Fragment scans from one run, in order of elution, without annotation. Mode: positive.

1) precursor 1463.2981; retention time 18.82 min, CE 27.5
185.023	100
467.410	172
541.422	89
630.596	112
717.598	247
743.613	208
769.634	999
1013.715	110
1125.723	93
1163.891	117

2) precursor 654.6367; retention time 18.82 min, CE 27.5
91.952	999
216.258	261
288.953	288
619.248	335

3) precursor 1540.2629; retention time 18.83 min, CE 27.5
113.699	286
120.681	364
122.423	296
160.387	323
365.884	352
819.641	999
845.653	791
882.280	351
946.601	354

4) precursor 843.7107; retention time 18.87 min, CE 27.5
81.070	332
85.101	274
91.033	277
91.949	866
91.955	758
184.074	697
384.933	365
406.702	322
553.485	352
779.558	392
843.709	999

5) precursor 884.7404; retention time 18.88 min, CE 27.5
91.950	956
91.956	384
184.074	999
340.863	285
360.396	230
660.377	241

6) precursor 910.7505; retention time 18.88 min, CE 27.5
83.086	308
91.954	999
94.009	278
481.228	355
779.747	369

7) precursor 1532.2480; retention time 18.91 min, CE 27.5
126.751	902
188.507	864
284.201	806
296.614	836
469.923	999

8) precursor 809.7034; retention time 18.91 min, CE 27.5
91.953	999
184.073	945
218.260	549
220.083	454
494.430	861
506.389	496
522.467	532
540.863	489
608.163	578
758.269	591

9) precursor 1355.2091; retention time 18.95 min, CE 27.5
104.041	325
134.886	379
196.900	419
218.771	365
435.298	399
743.614	963
744.622	999
822.872	452

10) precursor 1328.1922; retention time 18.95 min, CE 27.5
91.950	783
91.956	235
162.182	117
197.872	122
223.215	111
248.934	107
633.577	488
717.606	999
1072.413	124
1139.372	130
1225.685	147

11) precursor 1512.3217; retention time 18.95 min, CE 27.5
119.168	645
211.824	704
217.527	648
467.408	884
519.448	979
643.840	685
918.387	999
1449.622	792

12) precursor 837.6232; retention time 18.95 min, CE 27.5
74.076	254
91.952	999
95.916	224
115.030	259
184.075	290
269.031	259
523.271	293
754.212	305
769.626	553

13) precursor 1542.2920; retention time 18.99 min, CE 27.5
226.421	164
549.894	201
639.823	195
769.639	853
770.636	789
776.762	244
779.694	238
795.649	999
796.645	692
821.664	346
822.658	355

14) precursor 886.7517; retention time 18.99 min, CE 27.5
81.070	528
91.952	985
95.086	442
97.101	372
109.102	480
121.101	422
184.074	999
285.246	464
322.967	356
339.289	695
424.133	369
563.466	975
627.527	450
836.564	394

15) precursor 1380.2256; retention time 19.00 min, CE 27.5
121.880	146
174.849	153
454.977	161
457.743	160
556.179	170
769.635	999

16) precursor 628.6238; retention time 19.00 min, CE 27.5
57.071	244
69.082	282
91.948	523
91.954	999
135.139	259
411.348	883

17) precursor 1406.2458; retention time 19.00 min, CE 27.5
313.858	297
717.599	363
769.637	454
795.642	999

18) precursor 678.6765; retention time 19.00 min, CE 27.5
55.054	236
57.964	229
79.992	249
91.950	999
264.269	676
349.021	302
373.366	350
412.274	344
523.518	346

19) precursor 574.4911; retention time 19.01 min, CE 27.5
91.950	999
123.117	520
153.094	687
157.167	494
237.794	662

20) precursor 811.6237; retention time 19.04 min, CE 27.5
74.922	125
91.950	603
184.074	999
185.080	247

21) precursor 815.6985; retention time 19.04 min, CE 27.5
57.070	63
81.070	86
91.953	492
93.070	79
95.086	139
109.101	70
151.149	81
184.074	999
185.078	67
187.921	63
384.874	67
443.834	84
542.940	66

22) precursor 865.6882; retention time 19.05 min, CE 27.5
63.933	89
91.950	426
95.086	160
307.125	110
454.141	103
567.439	237
756.915	161
865.693	999

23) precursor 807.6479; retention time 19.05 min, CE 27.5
91.951	999
97.908	230
104.050	205
135.858	270
164.913	232
184.074	647
257.213	295
347.883	229
361.336	240
771.796	265
807.647	895

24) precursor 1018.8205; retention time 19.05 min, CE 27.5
87.094	46
91.950	249
99.117	51
282.280	999
308.296	65
310.313	240
384.314	65
620.535	54
811.679	63
873.555	62

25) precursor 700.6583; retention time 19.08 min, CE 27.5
62.011	82
66.890	74
71.085	73
91.950	394
247.849	89
441.515	95
476.942	93
531.346	110
700.659	999

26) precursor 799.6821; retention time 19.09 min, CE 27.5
91.948	722
91.954	999
95.086	541
101.105	424
109.101	566
184.075	475
614.419	398
665.057	443
690.182	504
742.302	456

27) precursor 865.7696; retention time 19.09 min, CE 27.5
66.967	276
81.070	502
83.981	317
91.949	999
91.955	514
95.086	609
126.098	305
317.209	929
597.443	337
779.624	408

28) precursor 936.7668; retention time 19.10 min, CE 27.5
72.060	439
91.954	999
93.070	427
145.060	445
146.896	539
173.826	472
195.147	434
245.196	473
339.291	824
385.710	561
422.662	541
896.477	526

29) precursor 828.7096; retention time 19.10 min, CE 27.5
57.950	347
74.962	350
83.086	473
91.949	999
91.955	748
119.086	410
139.077	417
184.074	760
310.006	506
504.064	436
527.787	433
745.295	568

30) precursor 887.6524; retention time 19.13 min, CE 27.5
65.077	355
67.054	559
85.888	421
91.948	829
91.954	999
95.086	438
108.101	485
110.908	424
184.074	532
576.508	857
592.088	514
857.512	532

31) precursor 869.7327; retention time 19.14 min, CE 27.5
67.055	264
71.086	156
81.070	241
91.953	298
95.086	383
97.102	160
107.086	166
109.102	143
121.101	194
445.885	144
572.823	151
613.490	159
657.909	151
869.727	999

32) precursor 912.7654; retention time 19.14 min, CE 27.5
91.952	819
95.086	811
109.102	497
121.102	433
173.195	452
184.075	526
203.180	536
253.217	436
339.290	999
381.299	648
492.582	446
591.503	581
625.520	513
864.612	477

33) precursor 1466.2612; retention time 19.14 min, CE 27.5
159.982	231
271.862	252
731.613	512
732.620	481
757.629	999
758.635	851
794.710	268
1172.555	286
1185.513	268
1443.259	304

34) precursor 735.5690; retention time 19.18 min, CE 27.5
58.892	36
66.955	37
74.969	41
91.950	152
95.062	38
179.035	44
188.799	47
271.335	44
358.001	47
367.226	999
735.572	411

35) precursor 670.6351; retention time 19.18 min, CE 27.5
91.953	999
208.064	295
211.825	252
398.845	320
427.065	276
539.662	295
550.988	268
562.226	295
591.223	339
659.168	318

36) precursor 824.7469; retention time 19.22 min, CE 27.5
80.928	45
91.950	92
542.489	217
582.630	52
824.753	999

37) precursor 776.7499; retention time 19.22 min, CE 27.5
63.929	99
65.930	120
91.949	390
101.048	133
103.875	107
264.269	999
304.699	145
347.242	139

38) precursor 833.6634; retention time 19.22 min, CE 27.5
60.976	150
91.950	999
91.956	334
184.074	373
246.058	145
255.305	139
363.965	142
485.220	143
488.032	147
778.720	165
833.662	369

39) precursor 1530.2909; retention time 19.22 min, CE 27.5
149.492	415
158.541	366
187.490	419
204.964	404
277.636	391
287.464	460
471.737	492
612.875	485
821.662	999
829.617	546
1078.055	469

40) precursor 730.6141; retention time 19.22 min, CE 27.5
91.949	999
102.992	371
126.107	355
184.075	416
240.971	430
277.175	404
344.114	438

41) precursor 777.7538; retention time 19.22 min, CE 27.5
91.953	999
93.036	343
193.861	318
264.270	874
265.273	554
307.066	363
369.451	364
711.381	332
726.872	340

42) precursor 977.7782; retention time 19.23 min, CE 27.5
91.952	999
137.914	178
184.074	489
325.722	219
528.062	266
538.244	208
599.027	229
646.873	222
731.260	209
760.849	240
859.775	227
977.781	444

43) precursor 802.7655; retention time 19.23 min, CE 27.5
63.953	149
91.123	150
91.954	290
184.074	994
264.270	999
290.132	153
414.855	196
533.360	193
557.411	167
630.505	181

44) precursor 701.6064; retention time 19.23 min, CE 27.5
91.949	485
91.954	464
139.141	263
252.962	270
582.716	272
701.605	999

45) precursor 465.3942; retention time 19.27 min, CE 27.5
57.070	719
67.054	397
69.070	472
81.071	406
83.086	656
85.101	587
91.950	879
95.086	532
97.102	754
109.102	689
133.922	423
209.190	999
326.379	405
465.397	862

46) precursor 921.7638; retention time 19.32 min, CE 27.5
69.073	275
91.950	999
91.955	330
110.085	281
705.656	307
780.410	317

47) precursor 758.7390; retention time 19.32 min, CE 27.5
57.070	45
71.086	49
91.948	84
91.954	148
184.074	999
236.238	73
256.912	50
264.269	786
264.296	64
329.381	45
502.498	88
518.426	45
606.167	46
674.403	46

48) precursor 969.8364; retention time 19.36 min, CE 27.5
86.097	59
91.952	99
184.074	999

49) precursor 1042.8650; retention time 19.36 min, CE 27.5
91.951	132
184.073	245
318.986	51
501.878	55
1017.419	56
1042.865	999

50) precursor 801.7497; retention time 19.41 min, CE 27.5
91.951	614
164.156	130
184.074	495
234.952	135
298.763	172
311.287	131
801.754	999

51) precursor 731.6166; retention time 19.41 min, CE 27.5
65.067	374
91.953	999
177.939	458
495.000	444
731.611	528

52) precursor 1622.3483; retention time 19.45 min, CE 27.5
141.974	45
302.779	68
409.620	68
416.623	67
492.468	64
521.457	81
543.441	87
612.663	78
771.648	152
773.609	75
797.673	103
847.684	265
873.698	999
1583.288	97

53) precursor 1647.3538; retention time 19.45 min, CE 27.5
114.001	542
166.524	649
226.275	742
564.468	899
571.102	943
762.378	982
771.647	999

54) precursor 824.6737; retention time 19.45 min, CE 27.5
60.045	324
71.086	282
83.085	361
91.948	436
91.954	584
95.086	374
109.101	283
131.956	270
824.672	999

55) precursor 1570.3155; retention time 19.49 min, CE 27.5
127.034	56
159.034	63
198.527	58
223.142	58
309.377	85
314.554	74
494.436	89
543.444	85
549.485	176
621.488	81
771.662	219
821.664	999
847.683	601
853.358	87

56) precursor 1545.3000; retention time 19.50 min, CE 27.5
467.412	334
468.415	512
494.433	540
495.439	369
521.460	698
522.459	999
523.464	831
548.479	384
550.491	366
576.511	607
577.514	400
797.669	332
821.667	864
822.678	906

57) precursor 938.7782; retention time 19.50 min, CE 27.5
81.070	498
91.948	865
91.955	999
95.086	352
105.931	378
178.874	344
191.197	299
202.174	381
236.843	348
298.932	412
398.318	366
577.513	422
602.966	368
622.222	336

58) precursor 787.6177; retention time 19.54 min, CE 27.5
91.954	108
114.118	42
184.074	999
185.078	93
250.104	51
365.066	55
650.444	55
746.632	175

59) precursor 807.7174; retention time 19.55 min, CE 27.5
59.061	999
91.949	481
91.955	313
102.904	166
180.833	174
184.074	371
527.566	211
580.854	199
610.066	172

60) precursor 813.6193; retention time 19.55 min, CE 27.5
90.977	120
91.949	77
91.955	49
95.086	55
183.176	82
184.074	458
467.411	97
489.391	88
495.441	98
517.421	114
523.474	139
545.456	132
745.500	70
745.633	999

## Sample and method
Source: Mus musculus
MS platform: Thermo Q Exactive Orbitrap
Medium: linoleic acid-enriched diet
Treatment: vehicle
Material: blood plasma
Run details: sample source: Plasma; diet: LA; chromatography: Reversed phase; Thermo Acclaim C30 (150 x 2.1mm,3um)
Study: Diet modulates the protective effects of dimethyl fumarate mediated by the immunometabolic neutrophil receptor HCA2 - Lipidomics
